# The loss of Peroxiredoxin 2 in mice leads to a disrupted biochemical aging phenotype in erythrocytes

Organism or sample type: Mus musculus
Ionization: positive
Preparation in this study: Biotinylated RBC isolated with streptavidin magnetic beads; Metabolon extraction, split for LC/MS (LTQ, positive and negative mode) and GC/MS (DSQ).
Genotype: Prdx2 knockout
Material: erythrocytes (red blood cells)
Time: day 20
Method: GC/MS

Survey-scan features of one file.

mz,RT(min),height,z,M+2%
295.2,17.40,9.4e4,-,-
312.3,17.40,7.2e4,-,-
239.2,17.40,7.0e4,-,-
190.4,17.40,8.9e4,-,-
163.0,17.41,9.9e4,-,-
178.2,17.41,7.4e4,-,-
72.2,17.41,1.9e5,-,-
205.2,17.42,1.9e5,-,-
280.2,17.42,1.4e5,-,-
367.3,17.42,6.6e4,-,-
325.4,17.43,1.4e5,-,-
196.9,17.43,1.4e5,-,-
222.0,17.43,6.4e4,-,-
135.1,17.44,1.5e5,-,-
195.1,17.44,7.3e4,-,-
326.1,17.44,6.8e4,-,-
356.1,17.45,9.2e4,-,-
179.1,17.45,7.6e4,-,-
78.2,17.45,7.0e4,-,-
340.6,17.45,2.3e5,-,-
279.8,17.45,9.8e4,-,-
103.0,17.45,9.3e4,-,-
176.7,17.46,7.7e4,-,-
55.2,17.46,7.6e4,-,-
431.1,17.46,7.2e4,-,-
195.2,17.46,7.0e4,-,-
327.8,17.46,6.7e4,-,-
71.1,17.47,7.4e4,-,-
97.0,17.47,7.3e4,-,-
219.2,17.47,7.5e4,-,-
69.1,17.47,6.6e4,-,-
72.3,17.48,1.7e5,-,-
268.1,17.48,7.5e4,-,-
118.6,17.48,7.2e4,-,-
164.6,17.49,6.5e4,-,-
326.1,17.50,1.2e5,-,-
324.4,17.50,7.5e4,-,-
338.9,17.51,7.3e4,-,-
221.1,17.51,2.1e5,-,-
132.5,17.51,1.0e5,-,-
95.9,17.52,1.8e5,-,-
177.1,17.52,1.5e5,-,-
196.9,17.52,9.0e4,-,-
88.9,17.52,8.0e4,-,-
197.5,17.52,7.6e4,-,-
253.0,17.53,8.4e4,-,-
145.1,17.53,7.9e4,-,-
264.7,17.53,6.9e4,-,-
293.1,17.53,6.7e4,-,-
280.3,17.53,1.3e5,-,-
204.3,17.53,1.1e5,-,-
278.9,17.53,1.0e5,-,-
431.1,17.53,8.5e4,-,-
357.2,17.53,7.9e4,-,-
210.2,17.54,8.7e4,-,-
327.0,17.54,2.4e5,-,-
119.1,17.54,1.2e5,-,-
103.0,17.54,8.4e4,-,-
279.7,17.54,7.8e4,-,-
220.7,17.55,1.4e5,-,-
163.1,17.55,8.7e4,-,-
71.2,17.55,8.2e4,-,-
340.1,17.55,8.3e4,-,-
96.9,17.56,1.0e5,-,-
431.9,17.56,6.7e4,-,-
203.2,17.56,6.7e4,-,-
75.1,17.57,1.8e5,-,-
328.2,17.57,9.8e4,-,-
280.1,17.57,9.5e4,-,-
269.0,17.57,7.6e4,-,-
250.4,17.57,6.8e4,-,-
266.2,17.57,7.6e4,-,-
72.3,17.58,1.8e5,-,-
414.7,17.58,8.1e4,-,-
431.2,17.58,6.7e4,-,-
121.1,17.58,6.4e4,-,-
279.6,17.59,1.1e5,-,-
198.4,17.59,6.6e4,-,-
149.1,17.60,1.0e5,-,-
428.7,17.60,1.0e5,-,-
284.0,17.60,6.6e4,-,-
132.6,17.61,1.1e5,-,-
339.9,17.61,9.6e4,-,-
194.1,17.61,7.5e4,-,-
417.2,17.61,7.3e4,-,-
354.6,17.62,7.7e4,-,-
146.7,17.63,3.1e5,-,-
356.5,17.63,6.9e4,-,-
279.0,17.63,6.5e4,-,-
190.6,17.63,2.2e5,-,-
96.8,17.63,1.2e5,-,-
356.1,17.63,1.1e5,-,-
401.1,17.63,9.6e4,-,-
326.7,17.64,1.9e5,-,-
416.2,17.64,6.6e4,-,-
192.4,17.64,8.4e4,-,-
430.1,17.65,9.7e4,-,-
279.3,17.65,7.7e4,-,-
179.1,17.65,7.6e4,-,-
428.6,17.65,9.0e4,-,-
295.2,17.65,8.0e4,-,-
146.1,17.65,9.3e4,-,-
220.5,17.67,9.4e4,-,-
357.3,17.67,8.4e4,-,-
134.9,17.67,1.0e5,-,-
284.2,17.68,9.8e4,-,-
131.2,17.68,6.5e4,-,-
431.1,17.68,6.9e4,1,-
121.2,17.68,6.6e4,-,-
357.0,17.68,7.4e4,-,-
326.2,17.69,1.2e5,-,-
69.1,17.69,8.0e4,-,-
268.2,17.69,8.0e4,-,-
97.5,17.69,7.4e4,-,-
340.3,17.69,1.5e5,-,-
59.0,17.69,8.5e4,-,-
488.7,17.69,7.5e4,-,-
415.7,17.69,7.1e4,-,-
313.1,17.69,6.5e4,-,-
340.8,17.70,3.1e5,-,-
72.4,17.70,3.0e5,-,-
401.1,17.70,6.7e4,-,-
355.2,17.70,2.1e5,-,-
55.2,17.71,7.4e4,-,-
96.9,17.72,8.3e4,-,-
132.2,17.72,7.2e4,-,-
340.2,17.73,1.7e5,-,-
204.5,17.73,1.1e5,-,-
149.2,17.73,8.1e4,-,-
399.1,17.73,7.0e4,-,-
210.2,17.73,1.0e5,-,-
343.1,17.74,1.3e5,-,-
203.0,17.74,6.7e4,-,-
164.8,17.74,6.6e4,-,-
95.7,17.74,1.3e5,-,-
103.1,17.74,9.0e4,-,-
279.5,17.74,8.1e4,-,-
118.3,17.74,6.8e4,-,-
353.3,17.75,6.7e4,-,-
267.1,17.75,2.3e5,-,-
132.6,17.75,1.6e5,-,-
117.0,17.75,7.0e4,-,-
133.6,17.75,6.6e4,-,-
239.2,17.75,6.4e4,-,-
205.4,17.76,1.9e5,-,-
269.1,17.76,8.6e4,-,-
77.1,17.76,6.8e4,-,-
146.5,17.77,2.2e5,-,-
326.4,17.77,1.3e5,-,-
356.1,17.77,1.2e5,-,-
279.1,17.77,7.1e4,-,-
203.4,17.77,6.9e4,-,-
95.2,17.77,6.6e4,-,-
115.2,17.77,6.8e4,-,-
197.2,17.78,7.6e4,-,-
134.1,17.78,7.1e4,-,-
223.3,17.78,6.8e4,-,-
251.2,17.78,1.2e5,-,-
163.0,17.78,8.6e4,-,-
340.7,17.78,2.3e5,-,-
204.2,17.78,1.0e5,-,-
324.3,17.79,9.4e4,-,-
55.2,17.79,8.1e4,-,-
195.1,17.79,7.2e4,-,-
130.9,17.79,7.2e4,-,-
164.7,17.79,7.1e4,-,-
119.1,17.79,8.4e4,-,-
401.1,17.80,1.0e5,-,-
145.4,17.80,6.8e4,-,-
72.1,17.81,1.5e5,-,-
134.7,17.81,8.0e4,-,-
279.6,17.81,7.1e4,-,-
132.2,17.82,9.3e4,-,-
77.2,17.82,7.0e4,-,-
78.1,17.82,8.3e4,-,-
220.6,17.82,9.7e4,-,-
343.2,17.83,1.3e5,-,-
326.1,17.83,1.1e5,-,-
295.1,17.83,8.6e4,-,-
340.1,17.83,1.0e5,-,-
163.1,17.83,9.0e4,-,-
89.1,17.83,6.8e4,-,-
357.2,17.84,8.1e4,-,-
266.1,17.84,6.9e4,-,-
205.0,17.85,1.9e5,-,-
132.5,17.85,1.6e5,-,-
135.1,17.85,1.2e5,-,-
146.1,17.85,1.1e5,-,-
178.6,17.85,8.4e4,-,-
249.1,17.87,1.4e5,-,-
415.1,17.87,1.1e5,-,-
59.1,17.87,9.3e4,-,-
284.2,17.88,8.4e4,-,-
204.2,17.88,8.1e4,-,-
179.1,17.89,7.4e4,-,-
343.1,17.89,1.8e5,-,-
430.2,17.89,8.9e4,-,-
117.2,17.89,8.2e4,-,-
431.2,17.89,8.0e4,-,-
357.2,17.90,1.1e5,-,-
